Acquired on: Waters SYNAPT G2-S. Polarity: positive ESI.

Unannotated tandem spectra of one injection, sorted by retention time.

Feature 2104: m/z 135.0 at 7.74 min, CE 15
123.9 999
118.5 980
113.3 943
117.9 888
68.1 865
92.3 833
96.5 740
96.8 666
117.6 666
68.4 629

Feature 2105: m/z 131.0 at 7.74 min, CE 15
52.0 999

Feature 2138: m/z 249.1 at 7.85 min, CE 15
169.2 999
155.5 714
249.1 712
135.1 607
127.9 516
203.0 482
148.1 464
52.7 428
138.9 424
139.5 354

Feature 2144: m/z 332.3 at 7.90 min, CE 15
332.3 999
240.3 414
91.1 332
67.2 87
138.9 72
159.0 72
163.0 67
139.0 65
241.3 61
203.0 58

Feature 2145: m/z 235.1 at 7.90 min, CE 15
129.0 999
201.0 699
206.2 460
235.1 460
79.0 380
139.2 339
135.3 320
138.9 320
190.2 317
159.0 300

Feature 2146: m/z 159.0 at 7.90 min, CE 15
159.0 999
112.0 559
115.0 517
63.0 500
144.0 476
65.2 460
113.0 354
129.0 320
131.0 300
131.3 300

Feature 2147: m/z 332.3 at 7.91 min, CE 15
332.3 999
240.3 396
91.1 254
138.9 180
261.1 130
163.0 88
123.0 83
241.3 82
201.0 67
133.0 45

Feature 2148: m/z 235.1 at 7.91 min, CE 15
138.9 999
201.0 479
235.1 230
235.1 220
123.0 175
221.0 134
133.0 132
159.0 128
220.6 122
150.0 108

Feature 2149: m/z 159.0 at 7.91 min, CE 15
87.0 999
159.0 675
111.0 588
87.0 470
105.0 441
141.0 441

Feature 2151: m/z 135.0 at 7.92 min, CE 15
82.3 999
116.5 943
64.0 916
76.0 777
132.7 736
81.0 666
91.3 597
52.6 527
82.7 513
81.8 486

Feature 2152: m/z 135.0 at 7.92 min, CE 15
50.4 999
76.9 933
54.1 844
135.0 844

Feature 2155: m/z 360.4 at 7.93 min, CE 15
360.4 999
268.3 529
91.1 458
354.3 263
142.9 241
69.1 199
279.1 197
55.5 185
240.4 180
87.8 169

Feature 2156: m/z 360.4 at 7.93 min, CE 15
360.4 999
268.3 273
91.1 260
360.3 213
339.4 210
340.4 187
255.7 182
296.4 178
183.0 170
221.0 164

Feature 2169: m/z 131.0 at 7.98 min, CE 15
119.4 999
123.0 576
101.3 456
112.9 456
72.0 445
79.6 445
62.4 434
61.0 380
76.1 359
65.3 347

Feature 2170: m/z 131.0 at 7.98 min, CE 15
101.2 999
79.9 562

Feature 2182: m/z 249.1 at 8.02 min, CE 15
127.9 999
57.8 591
230.5 532
99.2 438
154.7 438
104.4 423
99.2 394
138.1 394
98.9 372
152.7 365

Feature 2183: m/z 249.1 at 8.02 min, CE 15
94.1 999
106.0 740
196.8 555
97.1 500
188.5 500
52.8 426
165.2 389
185.9 389
228.9 389
173.5 351

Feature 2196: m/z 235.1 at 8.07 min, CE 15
138.9 999
60.9 875
55.4 819
90.0 726
158.4 726
166.9 670
204.5 615
87.0 479
131.0 428
215.5 428

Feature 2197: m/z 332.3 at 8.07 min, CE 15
332.3 999
91.1 283
138.9 245
240.3 243
141.0 94
261.1 93
219.0 78
149.0 60
163.0 60
123.0 53

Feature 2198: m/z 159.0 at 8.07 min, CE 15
117.0 999
119.0 428
135.0 415
122.9 285
141.0 285
159.1 246
85.0 234
93.9 195
52.2 182

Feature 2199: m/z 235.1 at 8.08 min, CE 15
150.0 999
138.9 640
211.9 500
120.9 474
192.2 397
157.0 359
195.0 320
235.1 307
141.0 282
159.0 282

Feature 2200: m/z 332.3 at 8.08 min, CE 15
332.3 999
332.3 714
240.3 432
201.0 247
91.1 203
138.9 196
123.0 170
240.3 165
91.1 160
157.0 119

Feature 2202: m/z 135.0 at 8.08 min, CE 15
67.2 999
64.1 809
108.3 809
83.1 777
82.1 745
68.0 727
82.3 714
118.5 650
88.1 634
64.5 619

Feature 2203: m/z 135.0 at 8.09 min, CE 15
81.5 999
134.8 724
135.0 724
57.8 675
113.2 599
84.5 500
93.0 425
121.4 375

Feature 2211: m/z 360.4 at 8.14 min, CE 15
360.4 999
155.5 591
268.3 386
182.2 337
266.0 275
85.0 268
208.5 209
284.8 209
130.8 191
131.8 191

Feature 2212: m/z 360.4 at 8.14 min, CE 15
360.4 999
177.0 707
312.7 244
53.5 223
268.3 219
360.4 167
103.4 161
190.0 153
248.4 141
277.0 141

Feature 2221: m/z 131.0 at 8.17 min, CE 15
76.6 999
126.5 867
112.5 828
98.4 762
81.9 736
125.9 447
67.0 420
117.3 394
57.0 368
127.5 368

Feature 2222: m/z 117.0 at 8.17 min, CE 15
68.1 999
65.7 628
99.8 428

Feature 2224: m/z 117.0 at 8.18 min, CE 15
76.0 999

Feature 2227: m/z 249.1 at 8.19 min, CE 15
140.9 999
77.0 970
62.0 927
129.3 782
86.3 739
103.1 709
65.5 652
72.3 622
184.5 622
132.7 608

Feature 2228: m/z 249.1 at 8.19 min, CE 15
249.1 999
179.1 407
104.9 361
69.6 268
154.5 240
112.1 194
137.6 148
89.0 139

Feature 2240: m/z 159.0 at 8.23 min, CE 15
156.9 999
113.6 870
117.0 795
141.0 698
71.9 516
128.3 483
142.5 451
141.3 419
67.8 398
73.5 396

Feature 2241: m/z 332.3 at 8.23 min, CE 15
240.3 999
332.3 987
91.1 612
219.0 238
138.9 227
203.0 176
157.0 130
163.0 116
261.1 107
241.3 97

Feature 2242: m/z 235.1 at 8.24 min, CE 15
138.9 999
157.0 784
235.1 373
165.0 364
115.0 290
106.4 252
140.9 215
121.9 187
160.1 187
164.2 168

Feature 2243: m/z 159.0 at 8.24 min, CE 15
159.0 999
159.0 990
141.0 687
59.5 376
131.0 362
113.0 320
89.0 306
103.0 306
132.0 306
85.0 278

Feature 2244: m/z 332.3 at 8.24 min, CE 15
332.3 999
240.3 615
91.1 353
138.9 323
191.0 170
165.0 157
241.3 134
157.0 120
163.0 112
261.1 103

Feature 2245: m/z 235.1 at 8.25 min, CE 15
73.5 999
138.9 940
235.1 915
193.1 627
177.1 607
235.1 459
195.0 451
198.1 451
72.3 392
159.0 353

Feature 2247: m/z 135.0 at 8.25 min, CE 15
121.1 999
66.4 626
77.6 611
99.7 597
63.7 551
109.1 549
89.2 522
93.2 507
102.4 492
70.7 477

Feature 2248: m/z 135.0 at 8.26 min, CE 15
105.0 999
101.7 777
106.3 599
53.5 527
70.8 527
124.4 416

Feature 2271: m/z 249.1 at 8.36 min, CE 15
176.0 999
64.3 868
127.0 776
182.1 710
53.8 657
142.0 644
80.3 592
243.1 579
114.9 565
57.8 526

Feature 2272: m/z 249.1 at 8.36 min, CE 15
137.0 999
249.1 999
113.1 689
167.1 599
217.0 490
243.0 400
93.1 374
138.1 345
178.1 345
154.2 272

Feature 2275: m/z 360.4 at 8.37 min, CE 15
360.4 999
360.4 870
108.2 517
271.8 486
227.1 405
120.8 399
91.1 394
232.7 393
309.5 349
65.2 348

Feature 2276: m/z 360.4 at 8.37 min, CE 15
360.4 999
205.0 534
246.0 413
123.1 338
291.7 316
316.2 293
208.1 286
269.3 278
172.1 270
308.1 248

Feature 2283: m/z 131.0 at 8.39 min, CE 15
69.0 999
114.2 787
81.3 762
81.3 712
100.8 662
99.6 624
84.2 512
62.1 462
123.8 462
100.7 412

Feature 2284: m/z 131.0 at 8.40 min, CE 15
131.0 999
126.8 630
103.8 629
79.0 603
64.7 478
110.4 381
76.1 363
87.4 326

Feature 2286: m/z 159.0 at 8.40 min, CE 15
117.0 999
129.7 835
58.5 740
60.0 599
106.1 564
131.9 564
128.5 494
143.0 493
50.7 435
69.5 435

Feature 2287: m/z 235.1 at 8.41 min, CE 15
138.9 999
157.0 688
66.3 619
218.2 447
139.0 445
88.0 395
211.8 395
63.0 361
194.0 327
118.0 310

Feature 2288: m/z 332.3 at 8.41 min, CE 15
332.3 999
240.3 381
91.1 216
241.3 166
123.0 141
219.0 132
261.1 122
138.9 112
157.0 72
165.0 70

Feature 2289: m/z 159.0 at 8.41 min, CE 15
131.0 999
118.0 726
87.0 680
89.0 545
119.4 522
128.1 454
141.0 454
129.0 376
79.0 363

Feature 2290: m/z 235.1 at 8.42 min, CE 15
138.9 999
132.2 618
139.0 510
120.9 416
235.1 349
137.0 333
219.0 332
159.4 285
143.1 273
160.0 236

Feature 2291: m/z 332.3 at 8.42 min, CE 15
332.3 999
240.3 510
91.1 489
219.0 243
240.3 190
138.9 154
157.0 129
163.0 129
201.0 83
137.0 73

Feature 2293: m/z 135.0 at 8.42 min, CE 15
77.6 999
63.5 541
82.6 482
88.3 458
62.4 375
112.8 350
96.9 349
71.1 341
130.7 341
77.8 333

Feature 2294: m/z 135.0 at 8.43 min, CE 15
68.0 999
74.2 918
135.0 918

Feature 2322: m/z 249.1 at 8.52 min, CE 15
120.9 999
147.9 885
222.3 818
121.9 738
229.6 613
183.4 590
219.3 590
147.5 579
62.3 568
75.9 511

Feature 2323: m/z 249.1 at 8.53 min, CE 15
70.1 999
221.1 749
209.0 726
243.8 681
105.0 568
113.1 568
242.7 545
68.6 517
76.7 513
103.6 431

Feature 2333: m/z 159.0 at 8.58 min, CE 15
117.0 999
131.5 920
112.6 534
136.8 524
90.7 425
126.4 425
77.7 386
129.0 346
159.2 326
109.4 307

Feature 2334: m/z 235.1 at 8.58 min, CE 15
140.9 999
123.0 773
123.6 754
127.1 735
195.0 603
157.0 565
149.0 547
147.5 509
105.0 434
115.0 434

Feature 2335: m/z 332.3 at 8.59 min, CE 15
332.3 999
240.3 631
138.9 216
261.1 156
241.3 116
219.0 102
157.0 101
155.6 100
91.1 99
165.0 73

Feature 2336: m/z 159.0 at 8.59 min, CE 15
103.0 999
159.0 500
101.0 500
90.0 391
113.0 283
159.0 190

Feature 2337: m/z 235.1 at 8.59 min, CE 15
235.1 999
139.0 438
79.0 226
197.0 200
60.6 162
217.0 152
188.0 143
183.0 133

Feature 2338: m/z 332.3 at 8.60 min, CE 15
332.3 999
240.3 332
139.0 200
219.0 182
240.3 167
241.3 148
91.1 145
123.0 140
175.0 89
221.0 88

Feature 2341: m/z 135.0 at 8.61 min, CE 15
88.1 999
80.5 658
105.1 658
103.6 585
53.2 536
127.7 463
78.7 390
90.2 341

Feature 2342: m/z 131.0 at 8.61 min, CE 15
63.5 999
100.9 845

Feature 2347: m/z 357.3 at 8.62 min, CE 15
164.0 999
268.3 890
210.9 716
183.7 610
177.3 575
123.2 504
212.2 504
54.2 502
93.1 477
354.5 469

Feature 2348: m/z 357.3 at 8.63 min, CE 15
268.3 999
274.4 871
187.7 832
107.1 564
191.0 515
245.0 505
208.4 485
357.3 475
342.2 436
161.1 406

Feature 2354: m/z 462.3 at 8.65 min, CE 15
462.3 999
126.0 578
337.2 500
101.1 435
426.2 435
58.7 412
80.3 390
138.4 353
381.3 298
342.2 289

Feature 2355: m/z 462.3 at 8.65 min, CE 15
462.3 999
159.1 370
348.3 334
199.1 314
267.6 308
227.1 284
319.2 254
143.1 228
171.1 189
337.2 167

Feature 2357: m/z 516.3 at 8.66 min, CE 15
131.6 999
510.5 988
210.2 764
463.3 672
231.1 652
126.0 642
394.9 632
94.2 612
319.2 612
234.3 591

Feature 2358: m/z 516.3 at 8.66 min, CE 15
446.4 999
420.1 959
337.2 907
462.3 894
382.7 868
463.3 670
126.0 644
338.2 579
160.1 565
306.0 552

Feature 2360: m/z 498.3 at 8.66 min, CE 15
298.0 999
115.1 881
371.2 715
472.4 705
208.3 696
466.2 696
62.3 676
71.2 666
243.1 666
469.1 666

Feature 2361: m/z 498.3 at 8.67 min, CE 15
169.1 999
292.9 938
179.3 907
463.2 815
212.1 722
320.2 692
253.2 676
118.0 661
227.1 630
119.1 592

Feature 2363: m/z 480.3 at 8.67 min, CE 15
126.0 999
337.2 703
462.3 558
209.1 546
319.2 385
271.5 370
211.1 366
143.1 274
133.1 250
199.1 246

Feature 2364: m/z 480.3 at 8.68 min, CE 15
462.3 999
319.2 566
337.2 417
227.1 322
126.0 303
221.8 206
199.1 188
201.2 185
267.2 179
143.1 168

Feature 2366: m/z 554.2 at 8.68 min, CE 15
554.2 999
69.4 470
413.3 469
263.4 452
501.2 411
122.8 398
542.4 375
215.6 371
495.1 366
166.4 344

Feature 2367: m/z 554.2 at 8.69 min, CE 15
554.2 999
536.2 336
429.2 323
502.3 298
413.3 252
501.2 252
538.3 247
170.7 236
363.8 236
537.2 230

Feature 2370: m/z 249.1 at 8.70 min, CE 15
206.7 999
76.5 862
194.0 832
96.5 818
105.9 818
62.1 787
57.9 772
165.2 636
70.5 633
142.9 620

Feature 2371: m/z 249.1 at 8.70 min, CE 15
219.1 999
183.1 530
223.1 470
85.7 325
241.4 313
100.3 277
196.2 253
188.7 240
249.1 229
87.1 217

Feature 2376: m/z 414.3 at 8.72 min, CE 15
52.0 999
243.2 972
203.7 798
133.1 760
91.2 687
93.1 687
202.2 614
165.2 605
132.1 586
117.2 568

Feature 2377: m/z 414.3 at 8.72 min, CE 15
414.3 999
193.3 906
119.1 883
318.2 759
121.1 752
131.7 746
149.1 746
285.7 733
394.2 733
91.0 706

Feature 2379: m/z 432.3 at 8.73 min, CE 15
201.2 999
249.4 914
335.1 861
94.5 786
432.3 786
109.0 765
105.8 733
414.3 731
176.8 712
161.2 691

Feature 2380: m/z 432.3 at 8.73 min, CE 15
321.3 999
147.1 904
131.1 788
133.1 742
185.1 720
414.3 697
339.9 568
280.9 559
340.3 541
415.3 533

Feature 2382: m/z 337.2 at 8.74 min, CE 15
209.1 999
223.2 808
310.1 670
83.0 623
53.8 608
133.1 562
210.1 562
160.8 546
99.4 523
143.1 500

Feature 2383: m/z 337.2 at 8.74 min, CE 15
227.1 999
337.2 999
292.3 945
140.9 904
281.2 783
105.1 756
211.1 677
319.2 635
322.3 621
238.1 607

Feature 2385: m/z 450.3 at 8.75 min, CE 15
414.3 999
111.5 650
304.8 561
267.1 548
340.2 516
251.9 510
143.1 503
62.2 465
339.3 447
232.1 414

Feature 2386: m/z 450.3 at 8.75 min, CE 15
414.3 999
321.3 953
339.3 901
414.3 869
254.2 820
225.2 808
415.3 709
173.6 519
93.1 473
437.4 457

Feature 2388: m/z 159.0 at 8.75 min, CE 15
60.5 999
111.2 968
54.4 953
117.0 953
73.4 784
131.0 722
147.6 691
86.0 675
63.9 630
153.0 630

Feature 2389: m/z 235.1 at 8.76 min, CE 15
235.1 999
157.0 985
165.0 970
138.9 896
140.9 671
176.1 614
167.2 599
53.9 500
103.5 496
192.1 428

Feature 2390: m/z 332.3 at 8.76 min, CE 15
332.3 999
240.3 756
138.9 324
219.0 197
91.1 173
141.0 120
241.3 119
159.0 111
201.0 102
261.1 100

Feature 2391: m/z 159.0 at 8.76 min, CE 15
159.0 999
103.0 598
113.0 490
119.5 299
131.0 299
88.0 286
108.4 286
117.0 258
129.0 258
85.0 231

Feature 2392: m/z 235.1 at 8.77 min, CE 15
139.0 999
105.1 759
202.1 679
63.7 595
79.0 538
135.0 440
163.0 440
220.0 360
153.9 320
76.2 280

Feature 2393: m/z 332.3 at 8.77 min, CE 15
332.3 999
240.3 522
91.1 177
139.0 159
191.0 134
189.7 106
123.0 94
157.0 84
220.0 64
165.0 63

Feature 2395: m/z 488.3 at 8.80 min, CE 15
488.3 999
396.4 226
393.0 158
308.2 147
343.0 119
215.0 113
395.4 107
488.5 102
71.0 90
200.1 85

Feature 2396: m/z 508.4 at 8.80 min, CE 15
475.0 999
414.3 871
492.3 819
182.1 743
429.3 743
81.4 692
341.1 512
480.2 512

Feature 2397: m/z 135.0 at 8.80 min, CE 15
63.0 999

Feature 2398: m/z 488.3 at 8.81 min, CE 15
488.3 999
488.5 113
488.3 97
488.5 79
159.0 76
251.0 76
476.9 74
451.0 58
395.4 50
319.2 47

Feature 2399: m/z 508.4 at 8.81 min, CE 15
470.9 999
255.9 709
120.9 631
432.3 605
240.9 579
418.8 579
493.3 579
88.1 526
97.7 517
395.5 473

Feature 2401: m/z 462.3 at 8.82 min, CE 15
337.2 999
338.2 858
462.3 850
126.0 822
161.1 672
254.2 645
319.2 645
405.3 592
285.4 575
177.1 504

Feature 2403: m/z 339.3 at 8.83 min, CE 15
143.1 999
339.3 973
135.1 894
321.3 593
322.3 548
131.1 492
177.1 425
265.2 391
304.3 391
77.0 380

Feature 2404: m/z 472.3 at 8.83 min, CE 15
472.3 999
472.3 978
135.1 348
268.2 303
282.1 254
397.9 234
456.1 234
357.6 209
359.1 204
399.1 204

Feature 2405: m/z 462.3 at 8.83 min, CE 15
319.2 999
462.3 860
337.2 647
183.1 537
409.1 515
91.1 473
185.1 440
288.7 408
338.2 408
79.1 398

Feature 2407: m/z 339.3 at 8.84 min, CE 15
133.1 999
339.3 572
203.1 343
239.2 315
322.2 301
161.2 294
209.0 259
255.1 259
279.2 231
204.1 224

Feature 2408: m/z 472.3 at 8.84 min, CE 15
472.3 999
456.1 308
454.3 191
111.1 163
414.3 151
249.1 136
316.1 127
119.1 124
255.2 121
133.1 89

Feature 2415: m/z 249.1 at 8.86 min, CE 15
73.4 999
51.8 791
230.1 780
95.6 739
183.6 624
63.7 572
100.7 551
242.7 531
239.0 500
82.4 396

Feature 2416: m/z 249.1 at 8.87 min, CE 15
109.3 999
175.7 969
132.5 881
223.9 852
234.8 852
169.0 793
82.1 705
217.8 676
225.0 676
213.9 673

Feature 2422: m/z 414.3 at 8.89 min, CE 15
105.1 999
133.0 868
104.0 733
85.3 574
414.3 570
146.1 544
101.1 521
386.4 521
121.1 498
91.1 430

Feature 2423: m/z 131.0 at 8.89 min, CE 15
72.7 999
74.1 766
85.0 503
96.5 503
95.6 470

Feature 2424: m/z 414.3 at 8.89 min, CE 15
133.1 999
87.0 876
147.1 839
91.1 666
175.1 654
150.1 592
370.1 567
200.9 542
201.2 542
412.0 542

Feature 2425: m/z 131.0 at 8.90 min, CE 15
108.8 999
79.0 948
52.4 887
110.5 681

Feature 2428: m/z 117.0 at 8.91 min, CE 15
98.5 999
81.5 802
63.1 681
54.1 671
53.7 605
108.3 513
109.6 469
54.5 460
104.6 460
58.3 421

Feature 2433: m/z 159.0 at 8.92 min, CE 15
63.0 999
74.8 772
117.0 629
61.1 458
91.2 429
64.5 422
120.6 415
87.5 393
101.0 336
113.0 336

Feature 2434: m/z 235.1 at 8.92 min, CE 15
138.9 999
167.0 297
142.0 250
139.9 220
158.0 220
214.7 220
67.1 202
235.1 196
115.0 184
177.9 178

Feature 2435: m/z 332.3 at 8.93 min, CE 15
332.3 999
240.3 316
91.1 280
219.0 252
138.9 162
165.0 145
240.3 123
141.0 122
157.0 109
203.0 104

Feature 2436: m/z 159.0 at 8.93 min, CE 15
101.0 999
131.0 791
118.0 416
141.0 375
71.0 312
80.0 312
98.0 312

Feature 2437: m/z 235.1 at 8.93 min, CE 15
139.0 999
189.0 806
189.2 719
157.0 614
113.0 561
153.9 561
50.8 473
117.0 350
84.1 298
139.4 263

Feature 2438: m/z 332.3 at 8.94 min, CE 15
332.3 999
240.3 516
219.0 243
139.0 165
261.1 129
203.0 126
91.1 122
142.0 100
259.0 70
138.9 63

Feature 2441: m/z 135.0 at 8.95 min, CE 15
89.8 999
98.1 966
125.8 816
100.1 683
52.4 649
118.1 599
117.3 583
111.3 549
61.2 533
118.5 533

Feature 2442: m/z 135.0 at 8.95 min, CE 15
106.0 999
101.8 327
129.0 288

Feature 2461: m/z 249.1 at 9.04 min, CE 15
61.8 999
96.4 987
128.2 987
133.6 653
193.3 653
78.6 640
160.8 602
68.7 577
142.7 577
67.8 500
